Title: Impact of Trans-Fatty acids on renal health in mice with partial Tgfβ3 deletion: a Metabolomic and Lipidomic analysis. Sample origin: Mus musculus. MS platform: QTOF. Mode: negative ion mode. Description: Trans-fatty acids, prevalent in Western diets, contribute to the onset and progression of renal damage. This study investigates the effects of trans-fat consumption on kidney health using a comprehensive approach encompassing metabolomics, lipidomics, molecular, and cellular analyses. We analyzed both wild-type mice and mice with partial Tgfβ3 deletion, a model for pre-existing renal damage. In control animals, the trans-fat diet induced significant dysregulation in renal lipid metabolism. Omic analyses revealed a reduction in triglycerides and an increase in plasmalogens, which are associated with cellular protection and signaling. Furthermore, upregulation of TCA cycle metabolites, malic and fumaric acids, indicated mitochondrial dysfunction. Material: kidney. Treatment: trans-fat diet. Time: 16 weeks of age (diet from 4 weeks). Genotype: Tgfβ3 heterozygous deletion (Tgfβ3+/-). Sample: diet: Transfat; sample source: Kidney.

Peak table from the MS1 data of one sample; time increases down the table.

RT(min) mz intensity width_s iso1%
20.77 1188.166 1.5e3 136 -
20.77 1191.159 1.1e3 165 -
20.77 1166.132 9.4e2 102 -
20.79 376.949 9.9e2 38 -
20.80 180.900 1.9e3 117 -
20.80 372.902 1.1e3 5 -
20.80 397.227 9.1e2 16 -
20.82 556.810 8.6e2 8 -
20.87 746.045 9.8e2 226 -
20.89 578.968 9.8e2 20 -
20.90 250.145 9.3e2 8 -
20.92 444.020 9.9e2 8 -
20.94 144.923 9.8e2 27 -
20.94 745.046 9.4e2 30 -
20.94 327.184 8.6e2 28 -
20.95 160.976 1.5e3 9 -
20.97 324.887 1.4e3 37 -
20.97 1189.164 1.3e3 182 -
20.97 266.152 9.6e2 27 -
20.99 1199.189 1.6e3 172 -
20.99 224.965 9.4e2 12 -
21.02 148.917 1.0e3 41 -
21.02 413.000 9.7e2 36 -
21.04 1184.192 1.3e3 175 -
21.04 198.940 1.1e3 58 -
21.04 950.946 9.1e2 26 -
21.04 103.949 8.8e2 10 -
21.05 263.866 1.2e3 9 -
21.05 203.940 9.8e2 11 -
21.05 372.899 9.2e2 11 -
21.05 289.936 8.7e2 40 -
21.05 397.227 8.6e2 30 -
21.07 180.900 2.4e3 38 -
21.07 191.951 2.2e3 201 -
21.07 137.900 1.3e3 276 -
21.07 330.895 1.0e3 40 -
21.07 255.940 8.9e2 21 -
21.09 1192.156 9.9e2 144 -
21.09 222.950 9.5e2 52 -
21.09 306.914 9.1e2 38 -
21.09 154.993 9.0e2 11 -
21.12 94.995 1.2e3 58 -
21.12 800.956 8.8e2 19 -
21.15 439.888 8.8e2 26 -
21.19 179.902 8.7e2 5 -
21.20 94.981 9.5e2 63 -
21.20 306.912 8.8e2 11 -
21.22 143.937 1.0e3 39 -
21.22 289.935 9.4e2 7 -
21.24 204.958 1.0e3 12 -
21.24 376.950 1.0e3 9 -
21.24 1258.211 9.6e2 109 -
21.25 1200.187 1.8e3 168 -
21.25 1248.184 1.3e3 122 92
21.25 336.875 1.1e3 26 -
21.25 178.991 9.2e2 18 -
21.32 135.903 3.1e3 385 -
21.34 118.943 1.4e3 175 -
21.34 152.899 1.2e3 55 -
21.34 421.842 1.0e3 68 -
21.34 756.073 9.1e2 13 -
21.35 180.914 1.6e3 38 -
21.35 1259.212 1.1e3 130 -
21.35 97.946 9.6e2 54 -
21.35 448.974 9.4e2 6 -
21.37 422.971 9.9e2 51 -
21.39 768.709 1.6e3 24 60
21.39 1262.188 1.3e3 140 88
21.39 303.913 1.1e3 55 -
21.40 1274.206 1.2e3 161 -
21.40 188.934 1.2e3 7 -
21.40 196.920 1.0e3 152 -
21.40 266.151 8.9e2 18 -
21.40 154.992 8.9e2 12 -
21.44 308.860 8.6e2 9 -
21.45 148.953 1.0e3 19 -
21.45 850.953 9.2e2 134 -
21.47 365.890 1.0e3 138 -
21.47 1162.175 8.9e2 12 -
21.49 806.983 1.1e3 122 -
21.49 181.926 9.5e2 17 -
21.50 179.903 1.0e3 27 -
21.54 202.938 1.7e3 58 -
21.55 148.955 9.9e2 13 -
21.57 137.900 1.2e3 50 -
21.57 149.909 8.7e2 10 -
21.59 462.878 9.4e2 98 -
21.60 219.967 1.8e3 414 -
21.60 232.891 8.8e2 11 -
21.62 376.950 1.0e3 48 -
21.62 309.860 9.7e2 44 -
21.62 200.940 8.8e2 22 -
21.65 188.947 1.6e3 38 -
21.65 117.936 1.2e3 190 -
21.65 229.916 1.1e3 39 -
21.67 188.943 1.2e3 12 -
21.69 204.958 1.2e3 18 -
21.69 143.937 1.0e3 18 -
21.69 588.896 9.1e2 53 -
21.69 445.833 8.6e2 5 -
